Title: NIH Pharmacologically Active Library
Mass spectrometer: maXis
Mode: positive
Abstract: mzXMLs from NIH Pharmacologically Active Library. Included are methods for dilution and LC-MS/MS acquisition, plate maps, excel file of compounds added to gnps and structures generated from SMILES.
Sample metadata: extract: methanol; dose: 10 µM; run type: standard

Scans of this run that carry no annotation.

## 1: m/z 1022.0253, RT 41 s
968.0691:16 950.9673:9 948.2320:22 944.9836:36 944.3381:24 943.9874:100 943.7511:34 943.7083:17 930.1778:16 845.9968:26 765.7361:17 750.1585:30 656.6176:28 633.7631:31 629.6961:10 606.2651:28 489.1531:39 292.1496:42 234.9938:28 169.0079:35

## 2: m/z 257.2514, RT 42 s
205.8682:31 199.0549:33 198.9145:44 198.1265:33 172.9976:31 162.9720:35 152.9501:39 145.1054:48 135.9546:26 134.9549:100 132.9362:33 123.0377:39 103.0375:27

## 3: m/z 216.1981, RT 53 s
196.9880:63 154.9801:15 152.9206:32 116.1074:100 115.9782:45 101.9515:50

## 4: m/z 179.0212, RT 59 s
106.9571:42 101.0044:100

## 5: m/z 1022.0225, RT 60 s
977.9407:28 960.3938:20 952.9820:9 949.7775:13 945.9332:39 945.0215:38 943.9993:100 943.7209:10 936.2947:26 922.0137:20 821.4933:17 789.9597:38 789.0649:13 686.1190:35 676.8345:20 669.8160:26 617.6682:32 574.6920:13 570.7007:17 430.9094:26 211.0315:28

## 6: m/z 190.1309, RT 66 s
188.1397:29 126.0097:38 115.0627:28 114.0917:100

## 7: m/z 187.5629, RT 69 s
168.9277:18 167.0704:25 153.0240:24 145.1522:3 142.0079:20 139.0282:21 137.0173:34 134.9494:33 132.9431:25 131.0658:22 128.9644:30 128.0078:25 127.0387:22 127.0167:15 126.9988:31 126.0127:100 125.0082:17 116.0747:14 108.0467:27 100.0116:21 99.0030:56 83.8744:23 49.9146:22

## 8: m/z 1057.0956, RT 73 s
1022.5471:23 1011.4968:7 993.9324:35 965.6309:26 947.0864:8 944.9606:33 943.9925:100 926.5818:24 921.9167:15 857.5735:30 834.9302:19 828.9199:22 826.9728:15 803.2049:24 778.6224:23 722.8080:18 709.7419:36 703.8052:18 601.6870:11 583.5236:21 549.1135:14 524.8511:45 137.9905:7 137.9320:22 137.0732:26 136.0729:91 135.0049:13 67.0521:4

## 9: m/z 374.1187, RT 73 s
292.9258:17 283.2679:22 271.9704:20 270.0742:23 270.0632:16 270.0526:24 256.0996:16 255.0530:100 253.0432:36 249.9139:28 241.0798:30 212.0566:19 211.0711:20 209.0359:18 185.0404:34 182.0394:28 181.0515:26 168.0416:19 166.0429:61 165.0263:16 165.0084:23 154.0437:31 152.9550:25 149.0226:25 142.0055:27 140.0273:21 137.9975:27 137.0242:28 128.0145:32 127.0144:30 126.9920:22 126.0174:30 112.9588:24 111.8847:30 100.0255:30 69.9528:34

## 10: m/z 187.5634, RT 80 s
183.0370:17 182.0286:17 181.0097:15 159.0074:7 154.0400:12 154.0153:25 152.0334:19 146.9670:4 144.0174:29 142.0093:27 138.0115:19 135.0580:23 128.0253:15 127.0147:19 126.1590:3 126.1076:7 126.0143:100 125.0036:32 124.9814:15 118.1120:5 118.0493:15 118.0168:4 117.9844:8 116.9679:23 116.8952:15 115.9932:19 100.9592:14 100.0068:12 99.0544:24 99.0030:50 97.1012:21 88.9993:16 84.0567:21 82.0813:19

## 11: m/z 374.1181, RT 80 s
270.0788:23 257.0560:34 256.0547:31 255.0542:100 253.0327:35 227.0585:55 224.0314:24 213.0809:34 212.0189:23 211.0653:24 210.0471:25 209.0429:33 196.9293:23 196.0371:29 195.0708:27 185.2218:25 183.0235:23 182.0397:27 181.0552:53 166.0432:29 166.0096:27 154.0437:58 152.0800:33 152.0285:29 139.0046:25 138.0208:29 135.0465:29 128.0663:23 127.0351:33 126.0122:25 111.0567:28 109.0419:25 102.0520:31 101.0632:30 101.0032:25 89.1102:28

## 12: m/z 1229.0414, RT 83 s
1229.0293:65 1207.8080:61 1097.1399:48 1096.9883:72 1003.9286:50 998.5253:56 986.0178:37 985.0119:65 949.3916:70 947.5834:100 944.9752:61 944.0295:68 890.2327:43 852.9294:50 805.7232:48 648.9551:65 638.9500:54 607.7760:52 536.9211:54 435.7445:94 310.1948:46 308.1266:57 307.8437:65 243.0990:76 154.0895:98 124.1064:9

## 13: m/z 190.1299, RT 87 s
160.0506:37 139.9802:34 125.9601:36 114.0918:100

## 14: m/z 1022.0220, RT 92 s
945.0132:25 944.0040:100 922.0237:15 833.1545:22 775.6711:15 764.7842:18 722.0594:29 692.6093:25 593.7414:10 560.8304:26 474.1500:30 462.1229:25 268.1927:15

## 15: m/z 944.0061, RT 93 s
943.9950:100 934.2984:21 892.6033:25 869.6282:26 858.1219:19 836.1042:18 823.1657:25 792.8433:21 771.8179:19 758.5334:17 693.0703:17 686.4269:16 666.3643:10 657.3271:19 649.8475:12 646.1237:11 639.0806:19 619.8267:17 619.5344:11 615.5776:12 609.2339:12 592.8155:16 575.7518:11 535.8193:21 530.1768:10 495.8582:9 489.8183:15 374.9212:22 240.0890:19 211.9611:9 165.0392:12 161.1251:21 127.0840:3

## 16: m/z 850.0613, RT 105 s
814.0829:22 810.0334:21 808.9972:34 808.0720:35 808.0084:100 675.9597:30 631.7057:24 629.8912:17 616.9116:20 596.3339:4 596.0131:20 566.9554:20 566.1359:14 565.9655:12 543.9629:19 543.9211:26 491.9128:28 484.1131:14 453.9532:27 452.8640:11 452.1104:10 451.9369:22 451.3194:45 445.9866:29 411.9526:27 403.4812:9 390.8761:37 380.8678:31 339.9417:22 322.9458:24 317.9472:14

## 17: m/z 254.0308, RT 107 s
234.9542:38 229.9082:64 221.0121:45 219.0547:53 216.9595:100 214.9502:24 213.0141:53 211.9842:61 209.9750:68 208.9294:26 200.9210:70 198.9281:83 197.9697:95 196.9936:89 195.9710:53 192.0168:35 187.1092:30 186.0190:64 183.9671:48 171.1831:47 170.0263:56 168.0364:73 159.1078:65 156.0821:71 124.9881:64 114.0231:50 107.9681:59 77.0315:44

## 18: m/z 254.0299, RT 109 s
234.9454:80 216.9536:82 216.9318:88 212.9850:86 201.1015:18 201.0197:63 200.9266:73 199.9882:75 198.9088:71 198.8752:59 188.0523:96 178.0762:82 166.0711:100 156.9611:59 132.9890:82 121.1004:88 102.0480:98 93.9037:59

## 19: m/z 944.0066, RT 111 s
944.0013:100 900.6736:32 803.2456:27 789.9886:17 735.6920:32 732.4673:4 697.1797:23 690.7884:21 656.9808:26 558.8250:27 543.4299:19 517.7857:29 451.4849:19 387.1787:29 189.0419:34 173.0189:44 159.0804:41 158.9625:25 156.9539:29 133.9734:33 107.9703:33

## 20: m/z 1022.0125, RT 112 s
1019.0004:37 1002.6307:25 1002.0195:21 1001.9628:12 954.4214:16 948.4236:11 945.9979:12 944.9637:20 943.9868:100 934.5063:13 924.9846:24 923.4901:19 915.3250:27 877.8773:35 768.6537:18 767.1811:9 766.8779:8 763.0852:24 671.1413:31 670.6927:20 377.4192:4

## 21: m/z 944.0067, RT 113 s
943.9962:100 929.2994:36 859.9136:27 835.5182:26 830.8419:28 827.6553:13 821.8595:36 778.7403:48 718.0760:26 685.1296:38 640.6924:27 525.1256:23 194.0329:30

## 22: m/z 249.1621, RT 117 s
194.9208:62 174.9850:43 168.9303:32 155.0347:68 140.9095:10 136.0722:100 105.0351:39

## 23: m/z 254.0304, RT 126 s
234.9447:41 214.9210:13 212.9822:100 210.9770:28 209.9866:80 208.9640:20 207.9955:38 199.9995:39 199.7632:58 198.9215:33 197.9697:62 188.0660:8 185.9889:35 183.9645:30 177.8612:10 174.0096:22 170.9593:32 166.9984:63 165.0698:41 164.0307:44 158.0827:40 156.9625:34 151.0509:39 150.9947:30 150.0083:52 148.0040:54 142.9891:39 134.9379:32 132.9867:37 114.9666:39 113.9594:51 110.9456:41 107.0868:49

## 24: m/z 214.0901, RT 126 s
174.9745:25 156.9636:35 136.0723:100 130.9906:45 128.9485:26 122.9737:43 121.1027:40 101.0012:33

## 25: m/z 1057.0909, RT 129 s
948.8637:12 947.9872:7 946.0028:12 945.7029:7 945.0629:15 944.9915:25 944.9742:19 944.8279:5 943.9931:100 943.7637:10 901.5447:17 863.7161:8 835.4883:12 824.1080:15 675.9441:14 665.7066:11 605.6823:13 549.8647:14 441.2873:11 342.9131:14 274.8104:12 203.0538:11 136.0684:39 135.9547:8 135.0095:17 114.0997:14

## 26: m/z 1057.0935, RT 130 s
1010.3705:19 1005.3599:5 971.8629:8 954.7152:12 947.9810:15 946.6578:11 944.9967:15 944.6687:12 944.5096:14 943.9914:71 943.2072:9 938.0066:13 934.1156:12 912.4837:12 911.9727:21 874.3120:14 810.8888:14 779.9837:8 685.0974:14 611.7220:16 136.1404:8 136.0728:100 135.9918:20

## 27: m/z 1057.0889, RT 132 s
1039.9578:7 1039.9128:9 975.3101:14 966.8876:13 949.1891:14 947.0258:10 946.0094:15 945.0502:20 944.9830:70 944.8283:8 944.1921:9 943.9827:100 943.2934:5 929.0499:8 922.0443:18 900.2728:15 834.1833:15 804.9155:23 746.2449:20 611.7617:18 583.2115:10 536.8565:19 509.7238:19 451.1166:19 137.0779:27 136.0752:83

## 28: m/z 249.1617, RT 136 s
194.9155:12 181.1064:13 164.9243:9 164.0106:19 156.9788:14 152.8987:17 138.9650:16 136.0742:100 134.9357:8 129.0730:16 123.0865:11

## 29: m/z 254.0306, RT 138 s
252.0140:29 245.0486:31 236.9538:33 236.9262:28 234.9513:43 218.0428:29 217.9370:34 216.9274:38 213.9914:39 209.9825:51 206.9722:29 201.0227:31 195.9698:34 194.0910:26 191.0370:28 187.9842:26 186.0246:39 185.9795:48 184.9810:31 182.9779:32 177.0209:31 170.9568:36 168.9589:100 161.0014:36 156.9737:31 151.0241:26 150.0083:32 133.9917:62 132.9868:35 127.1020:28 119.0853:30 116.9319:31 115.0798:26 107.9185:26 98.9753:37 84.8964:29

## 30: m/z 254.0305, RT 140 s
237.9230:28 236.9473:27 234.9531:40 223.9036:24 221.9750:28 221.0390:35 219.7655:32 216.9392:28 212.9853:28 212.0742:35 210.9862:40 209.9845:100 202.9150:27 198.9361:54 198.9166:31 198.1240:25 195.9725:27 190.0200:31 186.9706:30 186.0220:39 185.9878:80 184.0052:29 183.9637:29 183.9026:28 182.9215:27 168.9612:29 159.9929:29 154.0130:41 150.0084:24 132.9836:54 132.9662:31 132.9088:24 117.9586:31 117.0805:24 102.0019:46 78.0024:37

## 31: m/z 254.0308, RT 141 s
254.0269:100 235.9468:6 234.9546:9 218.0515:8 216.9361:6 212.9831:6 211.9814:6 210.9828:14 209.9942:15 206.9120:7 199.9996:8 198.9354:7 198.7939:7 196.9629:8 195.9789:6 187.9910:5 185.9874:6 185.9621:6 184.9728:6 177.0155:6 176.0224:7 170.9593:6 168.9607:19 163.0051:5 161.1352:9 157.9652:7 156.9624:8 145.9723:7 141.9511:7 132.9917:6 120.9582:5 115.9675:8 114.9730:5 97.9779:6 62.0418:8

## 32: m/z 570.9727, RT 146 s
485.9412:20 460.7935:14 454.0086:21 430.0548:8 429.4194:14 428.0307:18 421.8683:4 370.9856:17 354.9023:12 335.9539:21 334.9332:4 318.9419:20 317.9351:18 316.3701:13 315.9531:24 300.1265:9 297.9846:41 290.9062:18 289.9090:17 280.9716:23 258.9584:17 247.9327:18 231.9045:24 221.7645:8 220.2141:19 220.0430:19 219.0619:54 219.0455:21 218.0493:100 217.0535:25 208.2369:25 154.9480:25 125.9714:28 119.9120:22 99.9420:12 95.0878:25

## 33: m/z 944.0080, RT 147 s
831.9316:100 724.9398:35 719.8578:78 709.6735:52 694.8163:70 671.5327:78 624.2299:80 590.9999:100 557.7382:50 464.8739:52 289.9598:55 283.8178:78 86.9145:23

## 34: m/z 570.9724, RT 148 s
508.7762:20 461.9819:19 449.8199:14 408.7033:3 368.8152:16 317.9427:35 315.9384:23 315.8535:10 298.0063:20 297.9748:23 296.2052:15 292.9124:16 229.8782:6 228.7691:11 220.0427:19 219.0487:25 218.8105:9 218.0520:100 85.0304:14

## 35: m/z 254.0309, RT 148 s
238.9123:22 236.9977:46 234.9501:50 220.9382:23 218.0461:30 216.9507:32 212.9825:28 210.9810:28 209.9905:100 208.9122:21 199.9799:24 195.9746:42 191.0446:22 187.9922:25 186.8643:24 185.9835:40 183.9767:54 182.9778:23 181.8542:23 174.9850:23 173.9466:23 169.9666:24 168.9633:40 160.9104:21 158.9573:38 156.9635:47 151.0191:29 148.0064:25 141.9510:25 111.9752:21 106.0780:30 91.0463:21

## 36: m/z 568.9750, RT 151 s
493.7864:15 468.7698:12 431.2979:17 367.8716:3 343.9386:14 333.9504:19 319.9449:13 317.9556:33 317.0997:7 307.9729:15 299.9737:20 299.1377:9 299.0482:12 298.1196:7 297.9786:14 290.9332:4 281.9566:12 280.0182:19 235.9194:17 218.0521:100 192.1962:4 165.0264:16 107.9598:16

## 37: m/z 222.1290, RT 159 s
205.0990:100 204.0951:36 203.0764:38 202.0850:44 189.0608:46 186.9486:18 166.8055:53 147.0829:41 141.0726:30 134.9032:36 134.8789:5 134.0953:44 116.9340:38 110.9729:50

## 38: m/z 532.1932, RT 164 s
488.8541:17 472.0979:42 461.0966:34 392.8855:28 387.7581:28 378.8778:23 368.7194:13 297.7004:5 290.0444:28 282.8696:45 277.1844:35 271.0063:43 267.8147:22 256.8488:14 256.0169:30 248.1802:37 236.1394:37 235.1526:15 231.1412:35 221.1690:36 219.1482:100 198.9370:38 193.0967:35 192.1012:35 177.1029:30 172.0749:31 152.9920:47 135.0697:47 126.1166:29 76.9879:18

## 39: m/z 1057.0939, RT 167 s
950.1879:19 944.9986:40 943.9987:100 879.5511:24 857.0254:12 849.6069:22 748.6546:21 718.7361:17 714.7026:14 607.7458:21 595.6872:5 480.8035:16 462.7560:20 394.8048:25 265.0953:10 217.0649:29 167.9745:24 136.0939:14 136.0706:51 133.9846:9

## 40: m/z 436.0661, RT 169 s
398.8727:25 342.8503:21 315.0648:23 313.0561:27 254.9097:26 227.0223:24 211.0226:23 210.0218:53 209.0168:100 208.0098:21 190.1103:27 185.0322:22 184.0372:30 183.0305:90 181.9400:24 180.0096:21 171.0248:24 167.0420:23 167.0240:24 166.0313:41 155.0147:19 154.0424:20 153.0214:22 151.9793:28 142.0063:95 141.0110:21 139.0445:21 138.0138:21 128.0076:27 127.0195:76 126.0119:73 108.0549:23 95.0897:28 84.0658:24 62.0214:21 52.0805:22
